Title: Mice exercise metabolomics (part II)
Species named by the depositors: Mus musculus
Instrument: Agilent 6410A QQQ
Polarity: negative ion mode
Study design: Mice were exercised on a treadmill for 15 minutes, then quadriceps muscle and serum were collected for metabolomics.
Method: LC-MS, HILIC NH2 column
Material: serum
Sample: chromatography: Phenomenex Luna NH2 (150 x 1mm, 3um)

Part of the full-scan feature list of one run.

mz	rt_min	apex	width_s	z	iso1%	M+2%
162.840	0.13	1.1e3	37	-	-	-
329.096	0.13	7.5e2	14	-	-	-
230.989	0.18	8.2e2	12	-	-	-
196.909	0.20	7.5e2	8	-	-	-
209.072	0.23	9.0e2	9	-	-	-
195.040	0.27	6.9e2	12	-	-	-
225.083	0.27	6.8e2	21	-	-	-
327.018	0.28	7.3e2	8	-	-	-
257.923	0.30	1.1e3	17	-	-	-
329.092	0.30	8.9e2	30	-	-	-
330.082	0.30	7.7e2	30	-	-	-
129.094	0.32	9.7e2	5	-	-	-
257.929	0.32	7.2e2	7	-	-	-
280.984	0.35	8.0e2	18	-	-	-
213.185	0.37	7.3e2	14	-	-	-
232.994	0.40	9.8e2	7	-	-	-
332.914	0.40	7.7e2	13	-	-	-
265.147	0.40	7.2e2	16	-	-	-
336.897	0.42	1.4e3	24	-	-	-
211.064	0.42	8.4e2	31	-	-	-
199.805	0.43	1.5e3	23	-	-	-
336.901	0.45	1.6e3	11	-	-	-
272.884	0.45	8.8e2	24	-	-	-
209.066	0.47	8.9e2	10	-	-	-
135.973	0.47	7.4e2	13	-	-	-
177.041	0.50	1.1e3	19	-	-	-
284.269	0.50	8.9e2	18	-	-	-
444.984	0.50	6.9e2	23	-	-	-
241.219	0.52	8.9e2	36	-	-	-
417.074	0.53	1.7e3	37	1	28	-
329.098	0.53	7.2e2	15	-	-	-
241.215	0.55	9.3e2	12	-	-	-
250.042	0.55	6.7e2	24	-	-	-
194.909	0.57	1.7e3	12	-	-	-
209.068	0.57	9.5e2	13	-	-	-
271.089	0.57	7.7e2	10	-	-	-
286.103	0.57	7.1e2	7	-	-	-
174.958	0.57	7.0e2	10	-	-	-
330.086	0.57	6.7e2	13	-	-	-
235.185	0.58	9.3e2	6	-	-	-
280.987	0.58	9.3e2	13	-	-	-
180.995	0.58	7.8e2	8	-	-	-
194.906	0.60	1.6e3	11	-	-	-
230.986	0.60	1.2e3	22	-	-	-
257.926	0.60	8.4e2	15	-	-	-
280.980	0.60	7.8e2	10	-	-	-
209.934	0.62	1.5e3	14	-	-	-
330.977	0.62	9.6e2	16	-	-	-
214.913	0.63	8.9e2	24	-	-	-
180.991	0.63	8.8e2	36	-	-	-
173.958	0.63	8.0e2	11	-	-	-
271.085	0.65	1.2e3	6	-	-	-
259.921	0.65	7.6e2	10	-	-	-
276.050	0.65	7.0e2	10	-	-	-
195.811	0.67	2.0e3	10	-	-	-
314.907	0.67	9.9e2	13	-	-	-
235.182	0.67	9.8e2	5	-	-	-
435.085	0.67	7.4e2	38	-	-	-
271.160	0.68	8.0e2	6	-	-	-
880.021	0.68	7.8e2	8	-	-	-
227.202	0.72	1.3e3	26	-	-	-
855.981	0.72	1.0e3	9	-	-	-
286.107	0.73	7.1e2	15	-	-	-
336.905	0.75	1.4e3	7	-	-	-
234.933	0.78	1.2e3	5	-	-	-
325.026	0.80	1.4e3	6	-	-	-
209.944	0.80	1.1e3	5	-	-	-
180.999	0.80	8.3e2	5	-	-	-
544.972	0.80	6.7e2	20	-	-	-
271.095	0.82	1.1e3	4	-	-	-
329.095	0.85	8.1e2	18	-	-	-
209.069	0.87	1.0e3	17	-	-	-
332.918	0.87	1.0e3	43	-	-	-
195.811	0.88	2.0e3	13	-	-	-
325.021	0.88	1.5e3	29	-	-	-
214.915	0.88	6.7e2	6	-	-	-
199.805	0.90	1.3e3	29	-	-	-
173.958	0.90	7.3e2	29	-	-	-
380.978	0.90	7.0e2	54	-	-	-
1040.039	0.92	1.2e3	66	1	39	-
968.012	0.93	7.0e2	11	-	-	-
227.201	0.95	1.2e3	16	-	-	-
271.088	0.95	1.0e3	34	-	-	-
265.150	0.95	8.4e2	49	-	-	-
288.067	0.95	7.5e2	7	-	-	-
234.923	0.97	1.2e3	14	-	-	-
194.907	0.98	1.7e3	16	-	-	-
174.957	0.98	8.5e2	27	-	-	-
257.927	0.98	7.6e2	32	-	-	-
208.073	1.02	1.7e3	16	-	-	-
330.973	1.02	1.0e3	14	-	-	-
331.103	1.02	7.7e2	12	-	-	-
288.072	1.02	7.0e2	7	-	-	-
232.996	1.03	7.9e2	14	-	-	-
336.899	1.05	1.5e3	45	-	-	-
417.073	1.05	1.5e3	20	1	36	-
256.238	1.07	1.4e3	42	-	-	-
287.913	1.08	1.0e3	35	-	-	-
327.020	1.08	8.3e2	14	-	-	-
177.044	1.10	1.2e3	26	-	-	-
